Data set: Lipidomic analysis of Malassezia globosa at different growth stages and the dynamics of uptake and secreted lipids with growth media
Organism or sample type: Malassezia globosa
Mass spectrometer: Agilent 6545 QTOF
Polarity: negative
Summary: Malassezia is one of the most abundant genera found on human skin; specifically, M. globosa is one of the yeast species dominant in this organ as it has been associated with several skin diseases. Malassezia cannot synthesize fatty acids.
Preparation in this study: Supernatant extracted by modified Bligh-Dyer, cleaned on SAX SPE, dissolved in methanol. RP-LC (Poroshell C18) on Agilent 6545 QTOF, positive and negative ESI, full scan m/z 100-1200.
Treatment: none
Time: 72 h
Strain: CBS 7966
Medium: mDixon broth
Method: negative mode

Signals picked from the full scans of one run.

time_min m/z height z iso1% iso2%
0.65 146.966 4.3e3 - - -
0.68 112.986 7.3e3 - - -
0.69 325.185 2.8e3 1 28 -
0.71 497.336 2.9e3 1 36 -
0.71 311.169 2.4e3 - - -
0.72 487.307 3.9e3 - - -
0.72 129.976 3.4e3 - - -
0.73 146.966 3.7e3 - - -
0.73 514.326 3.0e3 1 36 -
0.74 132.013 3.0e3 - - -
0.75 133.009 3.4e3 - - -
0.75 135.005 2.8e3 - - -
0.81 248.972 3.7e3 - - -
0.90 169.834 3.0e3 - - -
1.09 136.863 6.0e3 - - -
1.09 132.868 1.5e4 - - -
1.25 407.282 8.1e3 1 24 -
1.25 293.177 2.5e3 - - -
1.54 277.145 8.6e3 1 22 5
1.94 968.006 4.4e3 - - -
2.03 391.286 3.0e4 1 27 4
2.03 437.291 4.6e3 1 28 -
2.88 1033.988 8.5e4 - - -
3.17 250.145 3.6e3 1 22 -
3.33 291.198 2.8e3 1 29 -
3.38 968.005 3.8e3 - - -
3.58 172.830 3.2e3 - - -
4.13 271.229 4.1e3 1 20 -
4.31 1033.988 8.1e4 - - -
4.31 168.836 2.8e3 - - -
4.31 982.990 3.8e3 - - -
4.75 170.833 4.5e3 - - -
5.24 1033.988 7.8e4 - - -
5.30 301.219 2.4e3 - - -
5.77 227.202 2.5e3 - - -
6.14 202.019 3.5e3 - - -
6.20 327.234 2.6e3 1 33 -
6.22 253.217 3.4e3 1 20 -
6.23 253.218 2.8e3 1 24 -
6.27 299.260 2.8e3 - - -
6.30 203.016 3.8e3 - - -
6.43 253.218 2.5e3 1 17 -
6.44 339.201 5.3e3 1 17 -
6.44 966.001 9.8e4 1 20 -
6.44 311.170 3.7e3 1 25 -
6.45 325.185 5.4e3 1 21 -
6.48 303.234 9.3e3 1 29 -
6.58 204.018 4.2e3 - - -
6.59 982.990 2.6e3 - - -
6.61 170.833 3.4e3 - - -
6.66 279.234 4.2e4 1 20 3
6.66 439.251 2.4e3 1 28 -
6.72 329.250 4.2e3 1 25 -
6.73 239.060 2.6e3 1 24 -
6.75 649.131 2.7e3 1 63 -
6.77 982.990 3.3e3 - - -
6.79 157.015 3.2e3 - - -
6.81 202.019 4.4e3 - - -
6.90 175.004 2.8e3 - - -
6.91 205.014 5.4e3 - - -
6.92 158.012 8.4e3 - - -
6.93 130.017 4.7e3 - - -
7.02 159.009 1.2e4 - - -
7.02 131.014 6.2e3 - - -
7.10 130.996 5.1e3 - - -
7.10 635.133 3.2e3 - - -
7.13 203.016 5.0e3 - - -
7.17 130.000 2.6e3 - - -
7.19 174.007 2.5e3 - - -
7.19 487.310 3.4e3 - - -
7.21 233.009 2.7e3 - - -
7.30 239.060 2.7e3 - - -
7.31 409.280 6.3e3 - - -
7.32 305.250 4.7e3 - - -
7.32 321.212 2.5e3 - - -
7.32 157.016 2.4e3 - - -
7.32 311.170 3.0e4 1 21 -
7.32 337.207 8.0e3 - - -
7.32 511.475 7.0e3 1 44 11
7.32 130.996 6.0e3 - - -
7.32 323.221 4.0e3 1 30 52
7.32 301.239 3.6e3 1 28 -
7.32 395.264 3.2e3 1 31 -
7.32 582.481 3.1e3 - - -
7.32 204.018 2.9e3 - - -
7.32 372.245 2.4e3 - - -
7.33 325.185 4.2e4 1 24 6
7.33 415.251 4.0e4 1 24 7
7.33 339.201 3.2e4 1 21 5
7.33 624.490 1.4e4 - - -
7.33 293.179 1.2e4 1 20 -
7.33 386.242 1.1e4 - - -
7.33 159.009 1.1e4 1 6 12
7.33 583.478 9.6e3 1 42 9
7.33 437.311 8.7e3 - - -
7.33 669.495 8.2e3 1 37 13
7.33 158.012 7.6e3 - - -
7.33 458.261 6.7e3 - - -
7.33 401.235 6.1e3 1 21 14
7.33 640.485 5.6e3 - - -
7.33 389.252 5.6e3 1 26 -
7.33 388.247 5.0e3 - - -
7.33 341.233 4.9e3 - - -
7.33 1199.929 4.9e3 1 58 24
7.33 130.017 4.7e3 - - -
7.33 400.239 4.6e3 - - -
7.33 381.234 4.5e3 1 24 15
7.33 327.237 4.3e3 - - -
7.33 457.263 4.2e3 - - -
7.33 385.243 3.5e3 - - -
7.33 665.462 3.5e3 1 44 -
7.33 430.251 3.4e3 - - -
7.33 105.017 3.3e3 - - -
7.33 667.535 3.2e3 - - -
7.33 693.476 3.1e3 1 34 23
7.33 456.264 2.8e3 - - -
7.33 190.019 2.7e3 - - -
7.33 667.499 2.6e3 - - -
7.33 256.268 2.6e3 - - -
7.33 343.248 2.5e3 1 34 61
7.33 191.016 2.5e3 - - -
7.33 369.245 2.4e3 1 37 58
7.33 117.000 2.4e3 - - -
7.34 255.234 3.3e5 1 20 2
7.34 414.254 2.6e4 - - -
7.34 625.488 2.4e4 1 38 20
7.34 597.475 2.2e4 1 36 11
7.34 387.239 2.1e4 - - -
7.34 596.478 9.8e3 - - -
7.34 668.497 8.9e3 - - -
7.34 641.483 8.1e3 1 33 10
7.34 373.242 8.0e3 1 21 -
7.34 413.257 7.5e3 - - -
7.34 793.714 6.8e3 1 68 11
7.34 131.013 6.6e3 - - -
7.34 459.258 6.6e3 1 26 12
7.34 443.247 4.9e3 - - -
7.34 429.248 4.9e3 - - -
7.34 442.250 4.4e3 - - -
7.34 431.246 4.3e3 - - -
7.34 421.228 4.3e3 1 32 -
7.34 309.175 3.7e3 1 26 -
7.34 431.263 3.6e3 - - -
7.34 1198.930 3.5e3 - - -
7.34 130.000 3.5e3 - - -
7.34 623.493 3.2e3 - - -
7.34 340.236 3.1e3 - - -
7.34 275.170 3.1e3 - - -
7.34 147.009 3.0e3 - - -
7.34 361.239 2.9e3 - - -
7.34 355.159 2.9e3 1 38 -
7.34 353.201 2.9e3 - - -
7.34 692.478 2.9e3 - - -
7.34 837.721 2.8e3 1 57 -
7.34 132.015 2.7e3 - - -
7.34 444.248 2.6e3 - - -
7.34 451.294 2.5e3 1 38 51
7.34 429.269 2.4e3 - - -
7.34 425.260 2.4e3 1 40 -
7.34 265.149 8.2e3 - - -
7.34 423.296 8.1e3 - - -
7.34 297.154 6.6e3 1 16 -
7.34 133.011 4.6e3 - - -
7.34 428.251 3.9e3 - - -
7.34 457.300 3.6e3 1 39 50
7.34 451.326 3.4e3 1 36 -
7.35 139.007 3.0e3 - - -
7.36 745.612 3.8e3 - - -
7.38 223.028 2.9e3 - - -
7.38 313.080 2.8e3 1 28 -
7.38 417.324 2.5e3 1 37 -
7.44 131.014 5.2e3 - - -
7.45 205.014 4.2e3 - - -
7.46 132.868 2.7e3 - - -
7.46 487.310 4.1e3 1 43 24
7.46 134.865 2.6e3 - - -
7.47 130.017 5.0e3 - - -
7.47 130.996 4.2e3 - - -
7.47 175.003 2.9e3 - - -
7.47 202.019 3.5e3 - - -
7.48 159.008 1.1e4 1 8 -
7.48 203.016 3.8e3 - - -
7.48 486.313 2.7e3 - - -
7.48 204.018 3.0e3 - - -
7.48 157.015 2.5e3 - - -
7.49 1033.988 8.0e4 - - -
7.49 158.012 8.7e3 - - -
7.53 165.041 3.5e3 - - -
7.53 423.296 3.3e3 - - -
7.53 239.060 3.1e3 1 19 -
7.54 311.170 8.3e3 1 30 -
7.54 451.327 5.1e3 1 27 -
7.54 413.254 3.3e3 - - -
7.54 223.029 3.3e3 - - -
7.55 281.250 3.1e5 1 23 2
7.55 325.186 1.1e4 1 22 -
7.55 339.201 8.4e3 1 23 -
7.55 563.507 7.7e3 1 37 11
7.55 441.267 5.8e3 1 41 16
7.55 440.270 4.7e3 - - -
7.55 293.178 4.4e3 1 28 -
7.55 437.311 4.4e3 1 35 -
7.56 745.613 3.1e3 1 65 -
7.57 313.079 5.8e3 - - -
7.57 417.324 2.5e3 1 31 -
7.62 723.150 4.9e3 1 59 42
7.62 134.865 3.7e3 - - -
7.62 751.161 3.3e3 1 65 39
7.71 281.250 7.6e3 1 24 -
7.75 515.323 2.4e3 - - -
7.76 204.018 4.1e3 - - -
7.81 132.868 3.2e3 - - -
7.82 746.615 3.6e3 - - -
7.91 982.990 3.0e3 - - -
7.91 123.902 2.4e3 - - -
7.94 175.003 3.5e3 - - -
7.98 745.613 6.7e3 - - -
7.98 269.249 4.9e3 1 26 -
8.02 205.014 5.4e3 - - -
8.12 708.155 3.2e3 - - -
8.13 737.164 3.6e3 1 61 49
8.13 709.152 6.4e3 1 57 45
8.18 174.007 2.6e3 - - -
8.21 202.019 4.2e3 - - -
8.23 131.014 6.9e3 - - -
8.31 158.012 9.1e3 - - -
8.33 130.000 3.3e3 - - -
8.50 159.009 1.2e4 - - -
8.53 157.015 3.0e3 - - -
8.54 203.016 4.5e3 - - -
8.55 130.017 5.3e3 - - -
8.58 797.169 5.1e3 1 58 52
8.58 165.041 4.7e3 - - -
8.58 825.181 2.6e3 1 69 58
8.58 130.996 5.5e3 - - -
8.63 487.310 5.7e3 1 36 -
8.67 313.079 4.9e3 1 28 -
8.67 223.029 3.4e3 - - -
8.67 804.107 2.8e3 - - -
8.68 165.041 1.2e4 1 18 12
8.68 745.613 6.1e3 1 61 19
8.68 417.323 3.6e3 1 30 -
8.68 283.266 1.5e5 1 19 2
8.68 479.358 7.8e3 1 40 -
8.68 325.185 5.4e3 - - -
8.68 459.329 3.7e3 1 49 37
8.68 149.010 2.9e3 - - -
8.68 567.538 2.8e3 1 47 -
8.68 284.286 2.4e3 - - -
8.68 415.270 2.4e3 - - -
8.69 339.201 5.4e3 1 25 -
8.69 239.060 4.6e3 1 27 -
8.69 465.343 3.8e3 1 37 -
8.69 293.178 3.4e3 1 20 -
8.69 803.108 3.4e3 - - -
8.69 311.170 4.7e3 - - -
8.69 443.282 3.8e3 1 38 -
8.69 442.285 3.1e3 - - -
8.76 175.004 3.3e3 - - -
8.77 132.868 3.0e3 - - -
8.78 202.019 3.7e3 - - -
8.80 982.990 2.3e3 - - -
8.87 479.359 3.8e3 1 34 15
8.87 165.041 3.4e3 - - -
8.87 223.029 2.5e3 1 26 -
8.89 417.323 3.3e3 - - -
8.89 239.060 2.4e3 - - -
8.91 514.325 2.4e3 - - -
8.95 205.014 5.3e3 - - -
9.01 134.865 3.1e3 - - -
9.28 783.172 8.6e3 1 67 47
9.28 782.174 3.9e3 - - -
9.28 811.184 3.7e3 1 81 50
9.67 871.187 4.4e3 1 78 57
9.67 165.041 3.6e3 1 19 -
9.67 223.029 2.6e3 - - -
9.68 239.060 6.3e3 1 19 15
10.13 645.512 3.3e3 1 57 -
10.30 233.009 2.6e3 - - -
10.35 671.528 3.4e3 1 51 18
10.42 1033.988 7.7e4 - - -
10.54 857.190 1.1e4 1 63 61
10.54 885.203 4.0e3 1 78 65
10.55 856.194 4.5e3 - - -
10.55 787.204 2.7e3 1 74 53
10.87 945.207 4.4e3 - - -
10.87 223.029 3.1e3 - - -
10.87 313.080 2.8e3 1 33 29
10.88 239.060 7.4e3 - - -
10.88 946.207 4.8e3 1 60 42
11.29 593.125 2.7e3 - - -
11.58 982.990 3.0e3 - - -
11.71 653.518 2.9e3 1 46 17
11.81 147.009 2.8e3 - - -
11.83 729.618 8.1e3 1 49 -
11.88 931.210 1.3e4 1 74 63
11.89 861.222 3.3e3 - - -
11.89 958.224 2.4e3 - - -
11.89 930.212 5.1e3 - - -
11.89 959.222 4.8e3 1 74 72
11.91 1033.988 7.9e4 - - -
12.02 579.502 2.9e3 1 29 -
12.12 165.041 3.3e3 - - -
12.12 1019.226 6.0e3 1 79 73
12.13 313.079 4.4e3 1 33 24
12.13 1047.235 2.4e3 1 75 58
12.14 239.060 3.9e3 - - -
12.34 579.502 2.7e3 1 54 20
12.37 841.195 2.9e3 - - -
12.76 629.517 1.8e4 1 45 12
12.92 655.533 1.2e4 1 49 17
13.06 1175.780 1.1e4 1 74 31
13.17 1025.163 2.6e3 1 90 -
13.19 1027.163 2.4e3 - - -
13.24 935.241 3.1e3 - - -
13.24 1004.231 5.0e3 - - -
13.24 936.241 3.0e3 1 79 44
13.24 1049.237 2.8e3 1 82 57
13.24 1032.243 2.5e3 - - -
13.25 1005.228 1.3e4 1 86 73
13.25 1033.241 5.1e3 1 99 84
13.26 875.147 3.5e3 1 79 72
13.32 1033.988 7.8e4 - - -
13.37 165.041 7.1e3 - - -
13.37 1093.245 6.0e3 1 88 81
13.37 239.060 4.1e3 1 26 -
13.37 803.108 5.3e3 1 74 63
13.38 313.079 3.1e3 - - -
13.38 1092.245 2.4e3 - - -
13.39 115.921 2.7e3 - - -
13.74 743.140 7.9e3 1 75 56
13.78 917.213 2.4e3 1 54 -
13.80 915.214 3.1e3 1 70 -
13.88 1027.869 7.0e3 1 84 27
14.00 202.019 4.7e3 - - -
14.03 143.901 2.7e3 - - -
14.08 232.012 2.7e3 - - -
14.14 743.141 4.3e3 1 63 56
14.18 203.016 5.3e3 - - -
14.19 607.460 3.3e3 - - -
14.23 1025.163 2.6e3 1 103 89
14.53 875.146 3.7e3 1 78 68
14.54 1009.260 4.4e3 1 84 73
14.54 313.079 3.9e3 1 34 19
14.55 1079.248 1.3e4 1 98 82
14.55 1078.250 5.4e3 - - -
14.55 1107.260 4.7e3 1 101 77
14.55 1125.266 3.0e3 - - -
14.55 1106.262 2.5e3 - - -
14.55 1123.260 2.5e3 1 96 -
14.55 223.029 5.0e3 - - -
14.56 239.060 9.5e3 1 21 18
14.56 1167.263 7.3e3 1 106 95
14.56 1126.267 3.4e3 - - -
14.56 1166.267 2.7e3 - - -
14.56 165.041 9.7e3 - - -
14.56 1195.276 2.8e3 1 91 85
14.79 1033.988 7.5e4 - - -
14.86 875.147 3.1e3 1 74 63
14.89 187.004 2.9e3 - - -
15.01 1085.131 3.8e3 1 103 91
15.11 130.017 7.1e3 - - -
15.11 989.233 4.0e3 1 82 55
15.11 103.002 2.4e3 - - -
15.13 157.015 3.7e3 - - -
15.15 417.324 2.6e3 - - -
15.15 233.009 2.6e3 - - -
15.15 113.003 2.5e3 - - -
15.16 232.013 3.2e3 - - -
15.17 339.201 2.8e3 - - -
15.18 158.012 1.2e4 - - -
15.18 311.169 2.6e3 - - -
15.18 131.014 8.7e3 - - -
15.22 1026.164 5.1e3 - - -
15.25 175.003 4.2e3 - - -
15.27 1025.164 4.5e3 - - -
15.28 204.018 4.1e3 - - -
15.28 159.009 1.4e4 - - -
15.28 1027.163 4.5e3 1 69 41
15.32 174.007 3.5e3 - - -
15.40 147.009 2.9e3 - - -
15.62 1028.192 3.3e3 1 85 80
15.63 875.147 6.9e3 1 77 76
15.64 878.146 3.3e3 - - -
15.66 165.041 4.6e3 - - -
15.67 1241.283 6.4e3 - - -
15.67 240.061 2.8e3 - - -
15.67 239.060 9.9e3 - - -
15.67 1242.283 8.3e3 1 84 61
15.67 313.079 5.0e3 1 27 20
15.67 1240.284 3.0e3 - - -
15.68 223.029 5.5e3 - - -
15.68 1245.282 3.2e3 1 52 -
15.75 1152.267 5.5e3 - - -
15.75 1181.279 4.9e3 1 84 87
15.75 1180.280 2.4e3 - - -
15.76 1153.266 1.5e4 1 97 78
15.76 1084.279 3.4e3 1 85 50
15.76 1083.278 3.0e3 - - -
15.76 1197.276 2.4e3 1 85 88
